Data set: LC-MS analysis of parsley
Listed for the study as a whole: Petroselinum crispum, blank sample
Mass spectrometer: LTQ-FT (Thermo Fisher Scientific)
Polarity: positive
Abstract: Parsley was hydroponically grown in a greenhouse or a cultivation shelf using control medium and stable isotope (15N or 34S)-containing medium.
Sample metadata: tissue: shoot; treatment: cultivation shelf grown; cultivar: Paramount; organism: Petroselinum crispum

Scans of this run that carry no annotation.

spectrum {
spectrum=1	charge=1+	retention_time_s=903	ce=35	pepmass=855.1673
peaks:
• 468.0236 / 509
• 486.2284 / 226
• 527.9987 / 413
• 583.8742 / 487
• 648.3817 / 349
• 758.0383 / 999
}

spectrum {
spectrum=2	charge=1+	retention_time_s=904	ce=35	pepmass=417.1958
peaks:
• 144.9707 / 174
• 162.8827 / 131
• 209.0481 / 268
• 283.1906 / 72
• 301.0341 / 73
• 302.2192 / 171
• 311.0655 / 91
• 313.3308 / 134
• 324.8284 / 169
• 329.0860 / 79
• 354.8101 / 75
• 370.2932 / 187
• 371.0704 / 161
• 374.9220 / 75
• 381.7414 / 107
• 396.9923 / 189
• 399.1377 / 999
• 400.2479 / 92
}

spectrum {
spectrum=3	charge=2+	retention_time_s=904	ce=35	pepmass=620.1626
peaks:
• 311.9925 / 81
• 357.2399 / 90
• 380.9182 / 158
• 404.2585 / 108
• 409.0984 / 90
• 411.9467 / 63
• 423.9443 / 62
• 425.2454 / 149
• 427.0267 / 248
• 428.1738 / 308
• 440.2886 / 104
• 457.0018 / 120
• 513.1651 / 113
• 531.3334 / 87
• 573.2006 / 61
• 582.8289 / 46
• 601.2133 / 999
• 602.3337 / 240
}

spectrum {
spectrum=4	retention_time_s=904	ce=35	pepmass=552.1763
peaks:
• 295.2519 / 266
• 359.8951 / 192
• 379.1808 / 938
• 389.9821 / 205
• 410.4557 / 255
• 436.2469 / 999
• 437.0570 / 604
• 439.2599 / 246
• 445.9962 / 310
• 447.3589 / 300
• 454.0476 / 726
• 461.9562 / 493
• 505.9402 / 537
• 533.6352 / 418
• 534.3307 / 845
• 535.2430 / 574
• 542.6163 / 185
• 543.4348 / 579
}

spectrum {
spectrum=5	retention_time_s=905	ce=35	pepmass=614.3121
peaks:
• 220.2036 / 87
• 304.2910 / 152
• 378.3615 / 142
• 395.8832 / 235
• 406.4026 / 122
• 409.1774 / 194
• 421.7432 / 390
• 422.3453 / 211
• 443.1088 / 999
• 482.0956 / 85
• 513.9938 / 100
• 515.8823 / 374
• 517.3110 / 378
• 540.2472 / 143
• 550.3044 / 121
• 595.3271 / 205
• 596.2105 / 184
• 598.5515 / 125
}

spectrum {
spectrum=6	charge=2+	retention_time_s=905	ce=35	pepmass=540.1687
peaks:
• 336.3091 / 75
• 348.0023 / 108
• 349.4690 / 82
• 377.9258 / 42
• 386.2366 / 130
• 409.1989 / 44
• 411.2693 / 84
• 439.0918 / 64
• 444.2751 / 58
• 449.1348 / 57
• 450.1073 / 72
• 504.1367 / 70
• 522.1820 / 128
• 523.2542 / 209
• 662.5723 / 999
• 663.1815 / 408
• 737.1762 / 105
• 957.7475 / 64
}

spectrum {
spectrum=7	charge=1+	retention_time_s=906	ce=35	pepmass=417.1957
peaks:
• 127.0549 / 67
• 163.1387 / 72
• 210.9468 / 55
• 231.1590 / 185
• 255.0242 / 142
• 302.1936 / 42
• 310.9606 / 78
• 312.6731 / 43
• 325.2034 / 228
• 326.8434 / 70
• 338.9351 / 50
• 352.7156 / 42
• 370.2238 / 106
• 370.9865 / 150
• 376.1416 / 49
• 380.6574 / 78
• 396.9261 / 320
• 399.1960 / 999
}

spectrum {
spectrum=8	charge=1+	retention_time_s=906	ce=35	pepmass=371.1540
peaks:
• 144.9095 / 79
• 147.0202 / 122
• 148.0402 / 90
• 171.0865 / 166
• 209.0533 / 318
• 256.1922 / 143
• 264.9778 / 172
• 283.0453 / 244
• 296.2882 / 160
• 308.1455 / 366
• 309.0161 / 98
• 311.1700 / 158
• 314.9750 / 180
• 325.2158 / 999
• 327.2161 / 212
• 342.1156 / 149
• 351.3909 / 79
• 353.1873 / 725
}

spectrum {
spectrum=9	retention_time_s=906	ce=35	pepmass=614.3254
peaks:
• 274.2028 / 290
• 346.6984 / 226
• 355.3876 / 104
• 356.3663 / 117
• 357.2347 / 402
• 403.9111 / 89
• 409.0681 / 629
• 438.1597 / 652
• 455.1453 / 823
• 484.9470 / 103
• 498.2121 / 176
• 513.8952 / 381
• 541.1906 / 564
• 552.1395 / 76
• 569.8790 / 100
• 600.4362 / 999
}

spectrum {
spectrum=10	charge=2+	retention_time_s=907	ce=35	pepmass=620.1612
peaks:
• 363.3705 / 157
• 381.4371 / 239
• 384.2694 / 160
• 411.0416 / 240
• 415.1623 / 172
• 425.2240 / 431
• 426.4499 / 170
• 427.2249 / 999
• 427.9875 / 850
• 458.1597 / 227
• 459.3876 / 187
• 514.5595 / 257
• 522.3388 / 200
• 566.5917 / 464
• 572.2330 / 239
• 582.9411 / 372
• 601.1697 / 822
• 602.1177 / 782
}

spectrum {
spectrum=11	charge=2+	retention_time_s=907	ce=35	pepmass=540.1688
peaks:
• 215.3359 / 123
• 265.0018 / 152
• 315.2969 / 96
• 332.1464 / 160
• 361.8789 / 225
• 368.4158 / 196
• 375.2185 / 87
• 408.9600 / 84
• 409.9197 / 101
• 435.9531 / 224
• 439.4496 / 114
• 450.3420 / 87
• 493.8179 / 90
• 508.4998 / 144
• 521.9716 / 457
• 523.2033 / 280
• 662.4546 / 999
• 663.0884 / 382
}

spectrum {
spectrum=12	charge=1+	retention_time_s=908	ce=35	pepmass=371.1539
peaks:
• 162.8091 / 547
• 167.0248 / 190
• 208.1212 / 202
• 208.8299 / 555
• 222.0114 / 179
• 235.1334 / 174
• 236.9288 / 163
• 241.1805 / 167
• 265.1026 / 469
• 267.1861 / 276
• 290.2799 / 399
• 303.0024 / 290
• 325.0360 / 858
• 326.3146 / 156
• 327.1176 / 900
• 351.2827 / 172
• 353.2382 / 999
• 354.9784 / 404
}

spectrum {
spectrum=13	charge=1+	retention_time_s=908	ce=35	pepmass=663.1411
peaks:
• 455.1705 / 275
• 456.0348 / 829
• 471.1514 / 188
• 472.0314 / 120
• 479.2350 / 80
• 482.0713 / 169
• 487.3242 / 210
• 524.2211 / 785
• 528.4632 / 78
• 542.1396 / 999
• 559.2380 / 86
• 574.0066 / 93
• 607.7369 / 48
• 609.1203 / 115
• 617.8740 / 132
• 619.9933 / 96
• 627.8582 / 39
• 643.8559 / 167
}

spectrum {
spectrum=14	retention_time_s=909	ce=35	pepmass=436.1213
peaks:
• 162.9671 / 29
• 208.8071 / 25
• 209.9801 / 18
• 228.1087 / 33
• 229.1761 / 21
• 231.9570 / 22
• 274.0501 / 17
• 306.9443 / 16
• 332.0417 / 700
• 339.7971 / 48
• 345.8357 / 25
• 373.8260 / 27
• 375.0638 / 46
• 390.0033 / 42
• 391.9937 / 999
• 416.1723 / 20
• 417.2309 / 61
• 418.1525 / 139
}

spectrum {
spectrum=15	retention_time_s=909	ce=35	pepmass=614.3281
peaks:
• 272.1923 / 337
• 355.1757 / 273
• 377.9910 / 279
• 406.3638 / 621
• 409.1133 / 999
• 422.0536 / 499
• 428.1495 / 852
• 437.1271 / 579
• 443.1898 / 701
• 484.2651 / 619
• 484.9816 / 488
• 485.8725 / 521
• 494.0734 / 510
• 499.5013 / 207
• 524.4818 / 533
• 532.8773 / 899
• 586.4427 / 416
• 596.7809 / 533
}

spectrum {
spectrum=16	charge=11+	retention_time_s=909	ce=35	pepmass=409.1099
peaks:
• 235.0038 / 14
• 275.1082 / 31
• 319.0830 / 117
• 347.0483 / 83
• 363.0452 / 70
• 373.1185 / 44
• 391.0403 / 999
}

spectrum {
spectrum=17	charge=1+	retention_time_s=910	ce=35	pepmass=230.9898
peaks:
• 143.1487 / 509
• 144.7579 / 235
• 201.0901 / 655
• 203.4046 / 458
• 212.9936 / 999
}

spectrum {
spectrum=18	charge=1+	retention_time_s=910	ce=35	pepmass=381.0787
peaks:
• 179.0880 / 144
• 201.0930 / 999
• 219.0571 / 943
• 233.1179 / 54
• 247.0933 / 85
• 251.1137 / 360
• 252.1996 / 92
• 278.2282 / 40
• 290.8363 / 42
• 305.1172 / 48
• 317.1882 / 57
• 318.8795 / 50
• 322.0120 / 85
• 334.3562 / 76
• 334.9931 / 53
• 337.0094 / 84
• 345.1100 / 63
• 362.9682 / 589
}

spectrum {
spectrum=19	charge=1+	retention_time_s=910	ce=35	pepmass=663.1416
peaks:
• 216.9518 / 53
• 254.1642 / 27
• 364.9415 / 25
• 386.3464 / 29
• 414.3200 / 19
• 437.0400 / 202
• 455.1108 / 999
• 501.1932 / 23
• 530.0292 / 12
• 558.8752 / 13
• 588.0752 / 24
}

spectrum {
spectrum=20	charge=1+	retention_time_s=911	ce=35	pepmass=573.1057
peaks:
• 274.3127 / 77
• 290.7501 / 94
• 318.0066 / 73
• 321.1018 / 280
• 322.0104 / 185
• 350.9326 / 83
• 360.0590 / 70
• 365.1990 / 582
• 378.0997 / 63
• 381.1026 / 999
• 393.4620 / 77
• 411.3514 / 200
• 425.2524 / 74
• 439.0261 / 144
• 469.4877 / 110
• 511.2599 / 134
• 537.2560 / 265
• 555.0342 / 878
}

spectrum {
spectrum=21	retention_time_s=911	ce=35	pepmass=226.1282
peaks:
• 162.9266 / 153
• 179.9747 / 38
• 190.9556 / 16
• 198.1917 / 16
• 208.2208 / 227
• 208.8738 / 999
}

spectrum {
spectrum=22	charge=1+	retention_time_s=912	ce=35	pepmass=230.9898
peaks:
• 142.1454 / 845
• 143.1278 / 341
• 144.1067 / 181
• 153.0069 / 288
• 159.9673 / 844
• 169.1358 / 559
• 213.2103 / 999
}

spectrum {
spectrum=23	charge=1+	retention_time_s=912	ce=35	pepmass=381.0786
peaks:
• 162.0708 / 65
• 179.1306 / 236
• 201.0107 / 921
• 219.0564 / 963
• 234.0949 / 90
• 251.1245 / 219
• 257.2951 / 38
• 275.1859 / 118
• 291.0743 / 37
• 300.3193 / 55
• 304.9653 / 80
• 305.6744 / 36
• 319.0674 / 52
• 337.1156 / 92
• 345.1588 / 67
• 360.0927 / 83
• 362.1212 / 341
• 363.0207 / 999
}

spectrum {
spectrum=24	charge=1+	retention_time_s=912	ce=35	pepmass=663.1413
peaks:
• 381.1110 / 20
• 399.0416 / 24
• 423.7854 / 12
• 437.1385 / 67
• 453.8121 / 22
• 455.0138 / 999
• 470.9427 / 11
• 493.2868 / 15
• 501.4233 / 10
• 543.2350 / 29
• 558.7145 / 43
• 573.2107 / 35
• 644.5965 / 15
• 646.8177 / 27
}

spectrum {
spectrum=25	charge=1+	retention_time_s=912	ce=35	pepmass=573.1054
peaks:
• 274.7949 / 70
• 286.9716 / 52
• 301.2767 / 56
• 318.0771 / 71
• 320.9496 / 294
• 322.2053 / 45
• 329.2704 / 50
• 365.0755 / 807
• 380.9783 / 579
• 393.0527 / 49
• 408.9460 / 45
• 410.8594 / 71
• 439.1884 / 157
• 453.1224 / 51
• 467.1730 / 63
• 537.1951 / 398
• 554.5788 / 46
• 555.2438 / 999
}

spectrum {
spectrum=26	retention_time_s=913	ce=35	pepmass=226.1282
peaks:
• 96.1110 / 66
• 105.8867 / 56
• 107.0940 / 98
• 141.0402 / 155
• 144.0632 / 112
• 148.0875 / 83
• 152.1875 / 166
• 156.1449 / 240
• 163.1165 / 747
• 163.9919 / 122
• 180.1319 / 999
• 181.8833 / 40
• 184.9100 / 553
• 196.2383 / 136
• 196.8412 / 49
• 198.0146 / 181
• 203.1022 / 87
• 212.1304 / 32
}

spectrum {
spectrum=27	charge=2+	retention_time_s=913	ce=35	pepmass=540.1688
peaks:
• 271.9653 / 159
• 336.0643 / 177
• 377.5843 / 999
• 378.3417 / 191
• 396.1638 / 226
• 409.2581 / 515
• 412.4224 / 154
• 439.1870 / 675
• 442.1906 / 89
• 445.9960 / 150
• 450.1384 / 485
• 455.3406 / 227
• 475.2021 / 107
• 506.8111 / 219
• 517.8295 / 474
• 522.3928 / 824
• 662.2636 / 266
• 670.9191 / 191
}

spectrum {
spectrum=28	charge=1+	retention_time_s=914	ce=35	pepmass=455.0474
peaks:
• 262.9625 / 18
• 303.0670 / 14
• 307.0567 / 21
• 319.0597 / 35
• 321.0801 / 20
• 323.1028 / 11
• 349.0581 / 146
• 351.0681 / 28
• 367.0324 / 12
• 391.1236 / 23
• 393.1535 / 64
• 409.1758 / 22
• 419.1239 / 100
• 437.0156 / 999
}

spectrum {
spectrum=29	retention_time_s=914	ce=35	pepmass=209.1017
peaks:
• 68.9330 / 48
• 101.0629 / 86
• 110.9708 / 47
• 121.0444 / 65
• 135.1664 / 85
• 138.8732 / 79
• 144.9459 / 145
• 162.9957 / 772
• 165.0602 / 57
• 167.1026 / 95
• 172.8438 / 104
• 177.0685 / 162
• 181.1012 / 415
• 186.1584 / 144
• 191.1136 / 999
• 193.2248 / 191
• 194.2400 / 131
• 200.1192 / 102
}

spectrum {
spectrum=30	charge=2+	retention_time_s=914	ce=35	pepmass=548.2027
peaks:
• 200.6057 / 172
• 230.2196 / 145
• 296.2462 / 309
• 297.3121 / 382
• 362.5514 / 729
• 370.3173 / 192
• 376.6273 / 245
• 386.2583 / 229
• 423.7679 / 512
• 429.4282 / 117
• 444.0454 / 239
• 450.1467 / 775
• 467.8981 / 133
• 485.8648 / 177
• 494.2756 / 193
• 520.7333 / 185
• 529.1072 / 255
• 530.2538 / 999
}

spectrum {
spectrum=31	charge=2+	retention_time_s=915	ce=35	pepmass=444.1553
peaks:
• 162.9764 / 10
• 213.1418 / 12
• 236.0717 / 44
• 316.9385 / 23
• 339.3712 / 141
• 340.0263 / 999
• 340.8106 / 43
• 425.0499 / 34
• 471.1315 / 75
}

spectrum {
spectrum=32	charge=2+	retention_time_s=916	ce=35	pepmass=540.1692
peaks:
• 289.0176 / 330
• 332.1685 / 462
• 335.4769 / 128
• 346.2762 / 146
• 360.2514 / 189
• 361.8248 / 113
• 378.1292 / 116
• 438.2170 / 403
• 444.1031 / 122
• 450.0665 / 376
• 455.2679 / 167
• 461.0228 / 150
• 465.5070 / 205
• 475.7329 / 238
• 520.7342 / 410
• 521.8442 / 999
• 522.9996 / 230
• 633.7478 / 286
}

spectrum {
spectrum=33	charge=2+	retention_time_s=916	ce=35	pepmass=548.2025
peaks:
• 200.1574 / 267
• 235.9629 / 200
• 242.9533 / 240
• 296.5891 / 657
• 309.3652 / 198
• 339.7303 / 494
• 354.0121 / 308
• 362.0374 / 311
• 401.2224 / 449
• 419.2961 / 188
• 436.5844 / 317
• 449.5490 / 337
• 450.2398 / 950
• 459.9713 / 186
• 485.7841 / 309
• 501.9889 / 196
• 530.1083 / 999
• 531.0073 / 248
}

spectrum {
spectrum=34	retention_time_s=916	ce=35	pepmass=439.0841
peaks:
• 231.1522 / 24
• 304.9730 / 28
• 307.0372 / 10
• 315.0745 / 17
• 333.0656 / 100
• 335.0577 / 18
• 377.0179 / 56
• 393.9938 / 232
• 395.0210 / 133
• 403.0419 / 100
• 420.9969 / 999
}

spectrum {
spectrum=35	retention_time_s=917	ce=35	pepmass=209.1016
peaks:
• 127.0224 / 78
• 131.1246 / 63
• 135.9106 / 75
• 137.0867 / 68
• 143.0667 / 74
• 148.9780 / 99
• 151.9465 / 88
• 162.8846 / 999
• 164.9406 / 102
• 167.2089 / 153
• 172.9747 / 130
• 176.7832 / 398
• 179.0972 / 105
• 179.9637 / 51
• 180.8209 / 359
• 191.1653 / 640
• 192.9998 / 350
• 194.1078 / 51
}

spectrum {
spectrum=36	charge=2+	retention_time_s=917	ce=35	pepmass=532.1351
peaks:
• 248.2542 / 129
• 278.1138 / 180
• 282.6432 / 117
• 323.4075 / 131
• 338.9859 / 756
• 351.4225 / 153
• 362.2720 / 173
• 365.0517 / 404
• 397.0854 / 250
• 398.2271 / 437
• 434.2025 / 145
• 439.0149 / 192
• 460.0787 / 141
• 460.7285 / 124
• 496.2424 / 306
• 502.0468 / 151
• 514.1018 / 218
• 646.9714 / 999
}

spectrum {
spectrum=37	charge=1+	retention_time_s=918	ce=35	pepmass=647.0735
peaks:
• 305.0222 / 11
• 333.0630 / 12
• 377.1929 / 19
• 421.1260 / 58
• 439.0511 / 999
• 455.0621 / 529
• 628.0519 / 10
• 629.1382 / 15
}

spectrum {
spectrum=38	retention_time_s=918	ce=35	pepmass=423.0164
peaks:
• 171.0081 / 12
• 214.2604 / 125
• 215.1439 / 808
• 230.9377 / 160
• 260.0532 / 53
• 261.1644 / 14
• 275.1009 / 11
• 317.0708 / 183
• 318.1019 / 24
• 335.1473 / 18
• 358.6844 / 12
• 361.0025 / 89
• 377.2539 / 10
• 378.0527 / 11
• 379.0395 / 20
• 386.4297 / 25
• 387.1306 / 223
• 405.0881 / 999
}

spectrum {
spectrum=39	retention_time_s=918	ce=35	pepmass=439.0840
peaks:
• 231.0461 / 43
• 305.0108 / 32
• 315.0454 / 17
• 333.1166 / 98
• 335.2203 / 12
• 359.1082 / 11
• 377.0287 / 66
• 393.4646 / 13
• 394.0713 / 71
• 395.0017 / 138
• 402.9437 / 90
• 420.9860 / 999
}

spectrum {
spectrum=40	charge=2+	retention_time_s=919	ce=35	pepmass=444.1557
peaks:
• 162.8601 / 11
• 236.0641 / 22
• 317.1111 / 24
• 339.9653 / 999
• 341.3265 / 19
• 425.0451 / 25
• 471.0945 / 66
}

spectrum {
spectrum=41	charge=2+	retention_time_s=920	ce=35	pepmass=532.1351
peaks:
• 208.8914 / 192
• 269.5242 / 163
• 284.1726 / 146
• 300.1884 / 151
• 307.0635 / 259
• 322.0143 / 155
• 324.8987 / 104
• 338.0668 / 264
• 370.1047 / 211
• 393.9040 / 103
• 397.1125 / 161
• 398.1404 / 645
• 428.0471 / 188
• 455.2125 / 153
• 496.4913 / 260
• 514.0506 / 999
• 646.4379 / 835
• 647.0648 / 607
}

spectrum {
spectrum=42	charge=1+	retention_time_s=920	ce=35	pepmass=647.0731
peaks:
• 403.3185 / 24
• 419.2307 / 12
• 421.0613 / 69
• 437.0146 / 18
• 438.9810 / 999
• 455.0966 / 451
}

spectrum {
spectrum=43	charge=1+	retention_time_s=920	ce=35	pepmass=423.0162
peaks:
• 215.1479 / 857
• 230.9890 / 113
• 260.0259 / 52
• 261.1312 / 17
• 275.1739 / 12
• 317.1322 / 180
• 318.1522 / 50
• 319.1763 / 17
• 343.1826 / 11
• 361.1208 / 64
• 363.2787 / 13
• 377.0954 / 15
• 379.0881 / 21
• 387.1989 / 226
• 405.0569 / 999
}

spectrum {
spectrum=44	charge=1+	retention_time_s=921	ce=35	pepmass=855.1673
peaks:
• 485.2320 / 474
• 511.8008 / 352
• 512.6684 / 589
• 663.4103 / 999
• 723.4172 / 954
• 741.9142 / 622
}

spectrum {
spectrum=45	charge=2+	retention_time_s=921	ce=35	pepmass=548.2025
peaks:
• 296.3666 / 248
• 298.3539 / 343
• 299.5567 / 152
• 340.0080 / 510
• 356.3216 / 162
• 362.4290 / 999
• 363.2883 / 245
• 378.1149 / 195
• 382.8181 / 208
• 413.9829 / 279
• 426.0215 / 226
• 433.1804 / 776
• 443.1989 / 271
• 443.9385 / 961
• 450.1169 / 526
• 502.3411 / 235
• 516.2947 / 249
• 530.4401 / 652
}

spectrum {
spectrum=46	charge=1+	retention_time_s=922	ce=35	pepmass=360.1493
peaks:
• 126.9740 / 60
• 144.9371 / 33
• 162.9533 / 48
• 180.0159 / 59
• 198.1317 / 69
• 258.9879 / 34
• 270.0835 / 26
• 273.1866 / 14
• 277.2431 / 21
• 288.9830 / 241
• 306.2812 / 34
• 307.0005 / 91
• 324.2479 / 214
• 324.9144 / 999
• 340.3194 / 18
• 341.3849 / 54
• 342.2029 / 151
• 342.8664 / 693
}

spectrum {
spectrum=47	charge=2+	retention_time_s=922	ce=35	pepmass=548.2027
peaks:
• 296.3697 / 228
• 297.3533 / 413
• 298.3643 / 255
• 340.1121 / 850
• 356.1698 / 147
• 357.0735 / 165
• 379.8809 / 116
• 387.0389 / 96
• 392.9565 / 113
• 409.2678 / 107
• 411.8735 / 112
• 443.6036 / 999
• 450.1237 / 305
• 450.9984 / 210
• 470.2692 / 104
• 473.8669 / 255
• 530.0673 / 188
• 539.0561 / 149
}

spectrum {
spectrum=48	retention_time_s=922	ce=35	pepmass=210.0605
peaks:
• 174.9536 / 55
• 192.9607 / 999
}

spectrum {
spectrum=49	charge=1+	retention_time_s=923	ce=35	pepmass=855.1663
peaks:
• 472.9008 / 402
• 485.1976 / 999
• 837.0906 / 244
}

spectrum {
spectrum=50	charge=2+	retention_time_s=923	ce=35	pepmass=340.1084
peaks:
• 127.0157 / 31
• 144.9956 / 124
• 162.9309 / 294
• 169.0389 / 15
• 191.9982 / 48
• 208.3202 / 26
• 209.0011 / 109
• 213.0374 / 166
• 227.1607 / 15
• 235.9651 / 999
• 294.0895 / 30
• 296.0309 / 91
• 316.9794 / 492
• 322.2412 / 15
• 331.1109 / 23
• 365.0641 / 51
• 425.0114 / 343
• 471.1559 / 888
}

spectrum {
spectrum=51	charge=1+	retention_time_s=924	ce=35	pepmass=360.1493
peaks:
• 126.9758 / 31
• 145.1129 / 18
• 162.9340 / 57
• 180.0470 / 65
• 197.9985 / 57
• 270.0922 / 27
• 276.1937 / 21
• 276.8301 / 41
• 282.1700 / 12
• 288.9160 / 178
• 302.0854 / 22
• 306.2683 / 43
• 306.9914 / 99
• 324.2050 / 187
• 324.9517 / 999
• 341.2373 / 49
• 342.3205 / 259
• 343.0179 / 574
}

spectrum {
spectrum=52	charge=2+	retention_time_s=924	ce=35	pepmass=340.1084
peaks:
• 127.0248 / 36
• 144.9249 / 129
• 162.9354 / 272
• 192.0771 / 23
• 208.8756 / 128
• 212.9568 / 175
• 235.9688 / 999
• 293.9719 / 31
• 295.4944 / 16
• 296.1062 / 84
• 316.9953 / 419
• 322.0754 / 16
• 331.0359 / 16
• 364.9774 / 46
• 379.0670 / 24
• 424.9911 / 329
• 453.1634 / 18
• 471.1000 / 815
}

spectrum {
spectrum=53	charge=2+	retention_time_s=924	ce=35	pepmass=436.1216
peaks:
• 208.8005 / 23
• 210.0442 / 10
• 228.0977 / 93
• 231.9964 / 60
• 332.0534 / 999
• 374.9349 / 15
• 390.9854 / 10
• 392.0970 / 123
• 416.8987 / 17
• 418.0551 / 40
• 455.0729 / 33
• 662.0588 / 14
• 662.9618 / 76
}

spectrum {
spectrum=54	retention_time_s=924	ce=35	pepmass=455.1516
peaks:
• 262.9892 / 17
• 307.0671 / 25
• 319.0986 / 32
• 321.0409 / 19
• 323.0280 / 14
• 349.0722 / 144
• 351.1558 / 28
• 367.0553 / 12
• 391.0503 / 16
• 393.1476 / 63
• 409.0182 / 19
• 419.0484 / 106
• 437.0300 / 999
}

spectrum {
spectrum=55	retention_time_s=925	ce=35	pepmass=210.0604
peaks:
• 174.9638 / 59
• 192.9019 / 999
}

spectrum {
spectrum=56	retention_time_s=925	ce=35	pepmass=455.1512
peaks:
• 263.0078 / 14
• 307.0130 / 21
• 319.0771 / 28
• 321.0867 / 20
• 323.1119 / 15
• 349.0732 / 142
• 351.0815 / 37
• 367.0609 / 13
• 390.9650 / 20
• 393.1388 / 64
• 409.0301 / 15
• 419.0869 / 123
• 437.0214 / 999
}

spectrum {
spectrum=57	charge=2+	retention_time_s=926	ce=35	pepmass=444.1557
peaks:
• 235.9975 / 27
• 316.9591 / 22
• 339.9920 / 999
• 340.6992 / 90
• 425.0967 / 14
• 471.1229 / 42
}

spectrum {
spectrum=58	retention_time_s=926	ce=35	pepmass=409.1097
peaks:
• 234.9262 / 15
• 274.9722 / 29
• 303.1355 / 19
• 304.3791 / 10
• 318.9609 / 122
• 345.0217 / 11
• 347.0581 / 94
• 362.9583 / 67
• 373.0194 / 40
• 391.0153 / 999
}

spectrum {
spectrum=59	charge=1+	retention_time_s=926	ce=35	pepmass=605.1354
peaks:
• 280.8670 / 11
• 335.1926 / 14
• 397.0842 / 999
• 413.2288 / 38
• 443.0687 / 12
• 471.1102 / 57
}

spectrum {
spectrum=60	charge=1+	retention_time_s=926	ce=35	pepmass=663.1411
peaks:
• 231.8546 / 38
• 264.9557 / 111
• 302.8144 / 90
• 319.3193 / 57
• 321.1240 / 237
• 382.0550 / 52
• 393.0664 / 62
• 402.3316 / 76
• 421.1108 / 40
• 438.2527 / 95
• 455.1262 / 583
• 456.1123 / 999
• 522.3096 / 154
• 524.1031 / 522
• 542.0736 / 466
• 551.0754 / 319
• 619.9545 / 77
• 627.4871 / 94
}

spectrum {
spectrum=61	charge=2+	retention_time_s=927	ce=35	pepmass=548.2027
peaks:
• 230.0808 / 85
• 277.4726 / 52
• 297.3662 / 225
• 298.5257 / 77
• 309.3853 / 74
• 340.2276 / 374
• 375.2436 / 127
• 387.0256 / 54
• 401.0446 / 74
• 409.4302 / 288
• 414.8271 / 63
• 444.2048 / 999
• 451.0790 / 505
• 459.0292 / 107
• 503.3521 / 128
• 508.0053 / 227
• 528.8856 / 151
• 531.2152 / 190
}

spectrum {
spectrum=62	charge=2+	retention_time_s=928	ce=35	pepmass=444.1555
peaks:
• 236.0478 / 25
• 317.0806 / 17
• 339.9960 / 999
• 340.6696 / 69
• 341.7028 / 13
• 425.0179 / 16
• 471.1200 / 39
}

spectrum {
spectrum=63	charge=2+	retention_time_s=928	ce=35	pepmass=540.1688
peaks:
• 225.0346 / 199
• 319.1281 / 203
• 333.1235 / 329
• 337.1207 / 324
• 361.0067 / 323
• 370.3009 / 363
• 379.1494 / 343
• 393.0363 / 302
• 407.1058 / 270
• 443.1782 / 328
• 493.3010 / 237
• 495.6006 / 237
• 496.3357 / 205
• 499.4168 / 443
• 522.9848 / 737
• 662.8044 / 524
• 664.0197 / 577
• 738.8945 / 999
}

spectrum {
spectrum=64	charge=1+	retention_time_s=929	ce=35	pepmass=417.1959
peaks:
• 151.9777 / 63
• 170.1030 / 91
• 209.9682 / 67
• 248.0880 / 66
• 257.0932 / 62
• 284.3011 / 63
• 286.2497 / 62
• 313.7649 / 165
• 332.0443 / 129
• 351.1905 / 261
• 356.2389 / 274
• 359.9670 / 83
• 374.1439 / 999
• 382.0535 / 169
• 398.4868 / 66
• 400.1509 / 701
• 401.1613 / 173
• 409.1715 / 79
}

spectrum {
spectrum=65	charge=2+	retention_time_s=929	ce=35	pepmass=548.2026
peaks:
• 347.9791 / 328
• 349.3132 / 498
• 363.8101 / 224
• 369.0841 / 452
• 387.2131 / 640
• 403.5293 / 146
• 418.8614 / 172
• 432.9725 / 208
• 443.1532 / 294
• 444.3185 / 999
• 451.0883 / 165
• 453.1580 / 341
• 471.4833 / 347
• 486.6364 / 184
• 507.1009 / 191
• 513.0837 / 200
• 531.1543 / 191
• 532.2030 / 549
}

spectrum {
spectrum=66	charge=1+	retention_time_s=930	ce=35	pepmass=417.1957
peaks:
• 152.1294 / 69
• 166.0013 / 82
• 170.0739 / 185
• 256.2833 / 74
• 271.0260 / 208
• 284.0214 / 53
• 292.3574 / 93
• 313.9162 / 270
• 332.1721 / 212
• 337.3300 / 52
• 345.9138 / 134
• 351.0728 / 58
• 356.2184 / 111
• 374.1494 / 999
• 374.8425 / 52
• 394.6706 / 156
• 400.2210 / 814
• 401.1011 / 140
}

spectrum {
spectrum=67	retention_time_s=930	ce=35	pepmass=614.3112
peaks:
• 199.0627 / 109
• 271.1674 / 243
• 355.2690 / 228
• 360.0303 / 200
• 391.1891 / 105
• 403.9858 / 130
• 406.1281 / 999
• 409.0300 / 927
• 421.7270 / 306
• 437.9481 / 552
• 480.0034 / 490
• 516.1817 / 488
• 517.2441 / 445
• 524.1994 / 565
• 528.9991 / 612
• 568.4300 / 771
• 578.4503 / 358
• 596.1796 / 886
}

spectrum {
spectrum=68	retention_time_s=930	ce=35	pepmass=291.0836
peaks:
• 142.9659 / 149
• 145.0728 / 77
• 147.1693 / 118
• 154.9933 / 122
• 175.0754 / 145
• 184.9639 / 111
• 188.2085 / 74
• 192.9575 / 98
• 200.9619 / 105
• 202.9630 / 68
• 225.0083 / 82
• 230.9518 / 123
• 244.2296 / 148
• 245.1711 / 261
• 259.0622 / 85
• 272.2610 / 251
• 273.1114 / 999
• 281.8569 / 203
}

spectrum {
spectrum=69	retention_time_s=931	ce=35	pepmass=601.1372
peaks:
• 304.0172 / 744
• 305.0805 / 157
• 360.8625 / 223
• 375.0822 / 232
• 393.0029 / 434
• 397.1099 / 514
• 409.1141 / 779
• 421.1035 / 115
• 424.1507 / 334
• 425.1006 / 999
• 438.9183 / 419
• 465.3096 / 108
• 467.2864 / 216
• 480.1549 / 213
• 495.0459 / 329
• 511.2181 / 249
• 565.0472 / 255
• 583.1611 / 780
}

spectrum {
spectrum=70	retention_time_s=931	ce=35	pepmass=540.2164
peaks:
• 344.1158 / 335
• 354.6847 / 425
• 360.2033 / 351
• 363.2162 / 155
• 368.7430 / 285
• 370.1456 / 167
• 378.3335 / 556
• 386.3948 / 206
• 406.1371 / 605
• 436.1439 / 999
• 442.0801 / 251
• 450.0376 / 180
• 460.3846 / 197
• 475.9448 / 515
• 493.6663 / 542
• 503.8065 / 374
• 508.1075 / 638
• 522.0156 / 580
}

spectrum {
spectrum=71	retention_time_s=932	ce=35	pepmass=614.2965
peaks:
• 287.1557 / 404
• 308.2093 / 232
• 346.4154 / 407
• 405.2355 / 262
• 406.0208 / 497
• 409.0777 / 412
• 422.0266 / 463
• 443.3896 / 999
• 452.0540 / 299
• 480.0128 / 640
• 485.5124 / 299
• 515.8528 / 624
• 517.1456 / 319
• 552.6980 / 282
• 568.0725 / 447
• 582.6357 / 371
• 592.3436 / 370
• 596.0731 / 986
}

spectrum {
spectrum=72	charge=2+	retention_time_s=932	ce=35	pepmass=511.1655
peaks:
• 230.8964 / 163
• 303.2408 / 503
• 310.3714 / 106
• 318.1889 / 122
• 331.3249 / 999
• 340.0938 / 337
• 349.2103 / 446
• 377.0331 / 452
• 395.4052 / 265
• 413.0582 / 446
• 420.9638 / 136
• 453.2598 / 120
• 464.9773 / 121
• 467.2111 / 188
• 473.2571 / 105
• 475.3980 / 122
• 491.1188 / 135
• 493.0349 / 511
}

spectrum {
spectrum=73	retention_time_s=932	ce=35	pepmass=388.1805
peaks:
• 126.9760 / 18
• 144.9653 / 67
• 162.9818 / 290
• 208.2639 / 249
• 208.9583 / 999
• 210.0094 / 17
• 225.9413 / 21
• 288.9350 / 48
• 315.3005 / 22
• 324.8725 / 819
• 325.8098 / 16
• 332.2230 / 15
• 341.8950 / 30
• 364.6703 / 51
• 368.0551 / 38
• 369.8784 / 147
• 370.6821 / 410
• 378.7593 / 22
}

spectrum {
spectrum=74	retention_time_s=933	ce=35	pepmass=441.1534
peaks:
• 231.0406 / 10
• 232.0636 / 11
• 232.9849 / 11
• 247.0479 / 24
• 292.9729 / 35
• 307.0598 / 75
• 330.9750 / 47
• 334.9749 / 17
• 349.0588 / 116
• 353.0362 / 14
• 377.0991 / 130
• 395.0680 / 999
• 422.3572 / 30
• 423.1232 / 54
}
